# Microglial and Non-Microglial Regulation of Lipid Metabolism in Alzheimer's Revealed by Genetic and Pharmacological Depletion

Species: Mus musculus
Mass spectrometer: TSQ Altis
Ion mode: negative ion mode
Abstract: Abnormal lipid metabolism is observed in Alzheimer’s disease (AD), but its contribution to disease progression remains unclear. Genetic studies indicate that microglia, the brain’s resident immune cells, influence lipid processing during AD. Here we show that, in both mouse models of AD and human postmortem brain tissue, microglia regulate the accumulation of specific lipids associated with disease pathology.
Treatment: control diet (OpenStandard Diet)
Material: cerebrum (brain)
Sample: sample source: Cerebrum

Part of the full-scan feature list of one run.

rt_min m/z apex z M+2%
0.03 931.8 3.2e4 - -
0.03 509.0 5.2e4 - -
0.03 861.0 4.7e4 - -
0.03 755.7 4.4e4 - -
0.05 877.5 5.0e4 - -
0.05 970.4 5.0e4 - -
0.05 734.0 4.8e4 - -
0.05 894.8 3.2e4 - -
0.06 584.2 5.0e4 - -
0.06 912.6 4.3e4 - -
0.06 828.4 3.8e4 - -
0.06 700.2 3.8e4 - -
0.06 998.4 3.6e4 1 -
0.06 650.5 3.6e4 - -
0.06 939.2 3.3e4 - -
0.07 784.5 7.9e4 1 -
0.07 800.6 7.0e4 - -
0.07 555.9 6.9e4 - -
0.07 506.6 6.5e4 - -
0.07 802.6 6.4e4 - -
0.07 775.2 6.1e4 - -
0.07 803.4 6.0e4 - -
0.07 598.2 5.6e4 - -
0.07 534.5 5.1e4 - -
0.07 856.6 4.3e4 - -
0.07 898.4 4.2e4 - -
0.07 724.9 4.2e4 - -
0.07 988.3 4.1e4 - -
0.07 670.6 4.0e4 - -
0.07 946.4 4.0e4 - -
0.07 981.3 3.8e4 - -
0.07 799.4 3.7e4 - -
0.07 925.9 3.6e4 - -
0.07 909.8 3.2e4 - -
0.08 921.4 5.3e4 - -
0.08 986.0 4.4e4 - -
0.08 617.7 3.9e4 - -
0.08 916.9 3.4e4 - -
0.08 604.0 3.3e4 - -
0.08 655.3 3.1e4 - -
0.08 847.7 7.6e4 - -
0.08 637.4 7.2e4 - -
0.08 666.2 6.0e4 - -
0.08 860.2 5.2e4 - -
0.08 652.7 5.0e4 - -
0.08 636.3 5.0e4 - -
0.08 661.9 4.9e4 - -
0.08 985.4 4.7e4 - -
0.08 697.0 4.5e4 - -
0.08 969.5 4.4e4 - -
0.08 903.7 3.7e4 - -
0.08 619.0 3.3e4 - -
0.09 942.5 8.3e4 1 -
0.09 898.7 7.3e4 - -
0.09 503.7 6.7e4 - -
0.09 940.4 6.4e4 - -
0.09 604.7 5.9e4 - -
0.09 616.3 4.9e4 - -
0.09 854.5 4.8e4 - -
0.09 692.5 4.3e4 - -
0.09 939.6 4.3e4 - -
0.09 638.0 4.0e4 - -
0.09 591.8 4.0e4 - -
0.09 997.5 4.0e4 - -
0.09 716.1 3.9e4 - -
0.10 760.4 8.0e4 - -
0.10 882.6 6.6e4 - -
0.10 846.1 4.7e4 - -
0.10 798.8 4.4e4 - -
0.10 872.1 4.3e4 - -
0.10 947.8 4.0e4 - -
0.10 614.3 4.0e4 - -
0.10 732.0 3.4e4 - -
0.10 674.7 3.3e4 - -
0.11 641.5 7.3e4 - -
0.11 515.5 6.6e4 - -
0.11 911.4 6.2e4 - -
0.11 623.7 5.1e4 - -
0.11 826.9 5.1e4 - -
0.11 904.4 4.9e4 - -
0.11 612.6 4.7e4 - -
0.11 657.2 4.6e4 - -
0.11 702.6 4.4e4 - -
0.11 930.6 4.2e4 - -
0.11 605.7 4.1e4 - -
0.11 630.2 4.1e4 - -
0.11 676.4 3.6e4 - -
0.11 648.4 3.4e4 - -
0.11 901.6 3.1e4 - -
0.12 891.9 6.1e4 - -
0.12 784.3 5.5e4 - -
0.12 753.2 4.9e4 - -
0.12 874.5 4.6e4 - -
0.12 590.1 4.3e4 - -
0.12 639.3 3.7e4 - -
0.12 829.7 3.5e4 - -
0.13 722.5 1.2e5 - -
0.13 717.5 9.5e4 - -
0.13 594.6 8.6e4 - -
0.13 536.7 8.5e4 - -
0.13 718.3 8.3e4 - -
0.13 781.0 6.9e4 - -
0.13 982.8 5.7e4 - -
0.13 532.9 5.6e4 - -
0.13 573.3 5.3e4 - -
0.13 866.6 5.3e4 1 -
0.13 588.4 5.2e4 - -
0.13 926.6 4.6e4 - -
0.13 647.0 4.4e4 1 -
0.13 800.7 4.3e4 - -
0.13 653.8 4.2e4 - -
0.13 924.1 4.2e4 - -
0.13 965.0 3.8e4 - -
0.13 622.4 3.6e4 - -
0.13 662.6 3.4e4 - -
0.13 977.6 3.3e4 - -
0.13 807.5 7.7e4 - -
0.13 753.5 7.1e4 - -
0.13 668.5 6.3e4 - -
0.13 756.0 6.2e4 - -
0.13 590.7 5.4e4 - -
0.13 758.0 5.1e4 - -
0.13 993.4 4.5e4 - -
0.13 968.8 4.5e4 - -
0.13 967.7 4.4e4 - -
0.13 591.4 3.5e4 - -
0.14 885.0 1.0e5 - -
0.14 664.8 8.2e4 1 -
0.14 711.6 6.9e4 - -
0.14 877.6 5.7e4 - -
0.14 956.1 5.3e4 - -
0.14 645.8 5.2e4 - -
0.14 906.6 5.1e4 - -
0.14 888.2 5.0e4 - -
0.14 957.8 4.6e4 1 -
0.14 759.2 4.4e4 - -
0.14 741.0 4.3e4 - -
0.14 640.6 3.8e4 - -
0.14 971.2 3.8e4 1 -
0.15 762.1 8.7e4 - -
0.15 786.5 8.6e4 - -
0.15 721.5 8.1e4 - -
0.15 780.4 7.8e4 - -
0.15 962.5 7.3e4 - -
0.15 954.6 5.3e4 - -
0.15 610.7 5.2e4 - -
0.15 820.9 4.7e4 - -
0.15 707.7 4.7e4 - -
0.15 523.4 4.4e4 - -
0.15 949.2 4.3e4 - -
0.15 736.1 4.2e4 - -
0.15 967.4 4.0e4 - -
0.15 609.3 3.9e4 - -
0.15 697.0 3.6e4 - -
0.15 869.6 3.5e4 - -
0.15 898.7 3.1e4 - -
0.16 825.6 1.0e5 - -
0.16 578.7 9.0e4 - -
0.16 636.8 7.1e4 - -
0.16 713.9 6.8e4 - -
0.16 879.6 6.6e4 - -
0.16 711.3 6.3e4 - -
0.16 827.3 5.5e4 - -
0.16 671.0 5.1e4 - -
0.16 612.0 4.8e4 - -
0.16 583.7 4.8e4 - -
0.16 696.5 4.3e4 - -
0.16 782.8 4.2e4 - -
0.16 622.8 4.2e4 - -
0.16 649.6 3.9e4 - -
0.16 731.7 3.8e4 - -
0.17 554.8 9.7e4 - -
0.17 531.6 6.7e4 - -
0.17 820.2 6.7e4 - -
0.17 761.4 5.7e4 - -
0.17 589.2 5.1e4 - -
0.17 704.1 5.0e4 - -
0.17 758.6 5.0e4 - -
0.17 606.4 4.9e4 - -
0.17 937.5 4.6e4 - -
0.17 632.8 4.5e4 - -
0.17 651.9 4.1e4 - -
0.17 914.5 4.0e4 - -
0.17 973.3 3.8e4 1 -
0.17 655.2 3.2e4 - -
0.17 893.9 3.1e4 - -
0.17 951.6 3.1e4 - -
0.18 716.6 1.0e5 - -
0.18 680.4 8.1e4 - -
0.18 685.8 7.5e4 - -
0.18 701.5 7.4e4 - -
0.18 719.4 6.9e4 - -
0.18 880.4 6.8e4 - -
0.18 677.5 5.4e4 - -
0.18 642.0 4.8e4 - -
0.18 626.8 4.6e4 - -
0.18 864.3 4.4e4 - -
0.18 552.0 4.2e4 - -
0.18 570.0 4.2e4 - -
0.18 815.4 4.0e4 - -
0.18 934.2 3.9e4 - -
0.18 972.6 3.9e4 - -
0.18 721.9 3.7e4 - -
0.18 904.7 3.6e4 - -
0.18 566.8 1.0e5 - -
0.18 524.9 8.6e4 - -
0.18 600.8 7.6e4 - -
0.18 563.8 7.4e4 - -
0.18 771.4 7.4e4 - -
0.18 823.6 6.6e4 - -
0.18 814.7 6.6e4 - -
0.18 875.5 6.3e4 - -
0.18 725.4 6.2e4 - -
0.18 632.3 6.2e4 - -
0.18 909.5 6.0e4 1 -
0.18 841.4 5.8e4 - -
0.18 831.3 5.6e4 - -
0.18 659.9 5.1e4 - -
0.18 534.4 5.0e4 - -
0.18 733.1 4.9e4 - -
0.18 693.0 4.4e4 - -
0.18 653.1 4.3e4 - -
0.18 695.2 4.3e4 - -
0.18 996.5 3.5e4 - -
0.18 609.6 3.2e4 - -
0.19 882.5 8.3e4 - -
0.19 602.7 6.0e4 - -
0.19 650.0 5.9e4 - -
0.19 674.3 5.7e4 - -
0.19 619.5 5.6e4 - -
0.19 756.6 5.2e4 - -
0.19 983.8 4.8e4 - -
0.19 639.6 3.9e4 - -
0.19 873.1 3.8e4 - -
0.19 956.5 3.1e4 - -
0.20 720.3 9.2e4 - -
0.20 839.4 7.6e4 - -
0.20 588.7 7.0e4 - -
0.20 826.5 5.9e4 - -
0.20 620.8 5.8e4 - -
0.20 506.9 5.2e4 - -
0.20 666.5 5.2e4 - -
0.20 918.5 5.0e4 - -
0.20 916.6 4.4e4 1 -
0.20 871.7 4.4e4 - -
0.20 884.9 4.2e4 - -
0.20 976.4 4.2e4 - -
0.20 957.0 4.0e4 - -
0.20 952.9 4.0e4 - -
0.20 923.3 3.8e4 - -
0.20 697.7 3.1e4 - -
0.21 745.6 1.0e5 - -
0.21 586.7 8.6e4 - -
0.21 797.5 8.1e4 - -
0.21 579.0 7.5e4 - -
0.21 570.7 6.4e4 - -
0.21 717.8 6.2e4 - -
0.21 685.3 5.7e4 - -
0.21 672.5 5.7e4 - -
0.21 719.8 5.4e4 - -
0.21 664.6 5.3e4 - -
0.21 867.8 5.2e4 - -
0.21 903.3 5.0e4 1 -
0.21 701.8 4.9e4 - -
0.21 853.5 4.8e4 - -
0.21 675.9 4.5e4 - -
0.21 986.4 4.3e4 1 -
0.21 592.9 4.0e4 - -
0.21 963.8 3.9e4 - -
0.21 610.4 3.9e4 - -
0.21 869.6 3.6e4 - -
0.22 560.7 2.5e5 - -
0.22 800.3 1.7e5 1 26
0.22 802.5 1.5e5 1 -
0.22 786.9 1.3e5 1 -
0.22 798.4 1.2e5 1 -
0.22 574.7 8.2e4 - -
0.22 594.9 6.7e4 - -
0.22 724.6 6.6e4 - -
0.22 668.8 6.4e4 - -
0.22 624.8 6.1e4 - -
0.22 949.6 5.1e4 - -
0.22 551.7 5.0e4 - -
0.22 937.8 4.9e4 - -
0.22 642.4 4.6e4 - -
0.22 992.8 4.5e4 - -
0.22 663.7 4.3e4 - -
0.22 815.6 4.1e4 - -
0.22 894.7 4.0e4 - -
0.23 858.8 9.8e4 - -
0.23 881.4 9.4e4 - -
0.23 831.7 7.4e4 - -
0.23 711.8 7.2e4 - -
0.23 697.2 6.7e4 - -
0.23 684.4 5.9e4 - -
0.23 800.8 5.6e4 - -
0.23 611.2 4.6e4 - -
0.23 646.7 4.3e4 - -
0.23 999.1 3.7e4 - -
0.23 973.7 3.0e4 - -
0.23 660.5 7.2e4 - -
0.23 613.8 6.2e4 - -
0.23 712.7 5.6e4 - -
0.23 725.0 5.6e4 - -
0.23 900.7 5.3e4 - -
0.23 690.4 5.2e4 - -
0.23 676.9 4.9e4 - -
0.23 605.6 4.6e4 - -
0.23 635.8 4.3e4 - -
0.23 927.8 4.3e4 - -
0.23 979.8 4.2e4 - -
0.23 948.4 3.9e4 - -
0.23 943.2 3.4e4 - -
0.23 948.9 3.4e4 - -
0.23 991.6 3.3e4 - -
0.24 518.7 1.1e5 - -
0.24 517.7 9.3e4 - -
0.24 567.8 7.8e4 - -
0.24 676.3 7.3e4 - -
0.24 681.3 6.9e4 - -
0.24 515.5 5.9e4 - -
0.24 699.3 5.0e4 - -
0.24 612.7 4.4e4 - -
0.24 531.2 3.9e4 - -
0.24 521.2 3.9e4 - -
0.24 915.5 3.9e4 - -
0.24 917.6 3.8e4 - -
0.24 511.8 3.6e4 - -
0.24 829.2 3.6e4 - -
0.24 827.3 3.5e4 - -
0.24 998.1 3.2e4 - -
0.25 563.7 1.1e5 - -
0.25 793.5 9.1e4 - -
0.25 573.7 8.2e4 - -
0.25 514.7 8.2e4 - -
0.25 876.4 7.8e4 - -
0.25 628.7 7.3e4 - -
0.25 819.5 7.0e4 - -
0.25 528.1 6.9e4 - -
0.25 659.5 6.7e4 - -
0.25 926.3 6.7e4 - -
0.25 830.6 6.7e4 - -
0.25 513.8 6.2e4 - -
0.25 532.8 5.7e4 - -
0.25 739.1 5.2e4 - -
0.25 970.4 5.2e4 - -
0.25 742.8 4.9e4 - -
0.25 928.6 4.4e4 - -
0.25 996.1 3.9e4 - -
0.25 783.4 3.9e4 - -
0.25 931.9 3.9e4 - -
0.25 991.4 3.7e4 - -
0.25 933.2 3.1e4 - -
0.26 751.5 1.2e5 - -
0.26 726.6 9.9e4 - -
0.26 776.2 8.3e4 - -
0.26 781.5 7.1e4 - -
0.26 521.8 6.9e4 - -
0.26 889.8 6.9e4 - -
0.26 704.5 6.7e4 - -
0.26 904.7 6.1e4 - -
0.26 706.5 5.9e4 - -
0.26 696.6 5.9e4 - -
0.26 740.6 5.8e4 - -
0.26 535.0 5.4e4 - -
0.26 610.7 5.3e4 - -
0.26 692.0 5.0e4 - -
0.26 759.4 5.0e4 - -
0.26 964.4 4.8e4 - -
0.26 584.5 4.7e4 - -
0.26 894.4 4.6e4 - -
0.26 902.6 4.6e4 - -
0.26 925.7 4.5e4 - -
0.26 734.8 4.5e4 - -
0.26 799.8 4.4e4 - -
0.26 811.2 4.3e4 - -
0.26 931.3 3.9e4 - -
0.26 733.0 3.9e4 - -
0.26 640.1 3.6e4 - -
0.26 952.1 3.2e4 - -
0.27 736.7 1.2e5 - -
0.27 562.1 8.8e4 - -
0.27 565.7 8.2e4 - -
0.27 609.7 8.0e4 - -
0.27 725.8 6.9e4 - -
0.27 689.5 6.6e4 - -
0.27 754.5 6.4e4 - -
0.27 684.7 6.4e4 - -
0.27 851.5 6.1e4 - -
0.27 643.6 5.3e4 - -
0.27 619.6 5.2e4 - -
0.27 692.8 5.1e4 - -
0.27 732.0 4.9e4 - -
0.27 652.4 4.5e4 - -
0.27 671.4 4.4e4 - -
0.27 937.5 4.1e4 - -
0.27 594.0 3.7e4 - -
0.27 914.0 3.4e4 - -
0.27 983.5 3.1e4 - -
0.28 576.9 9.6e4 - -
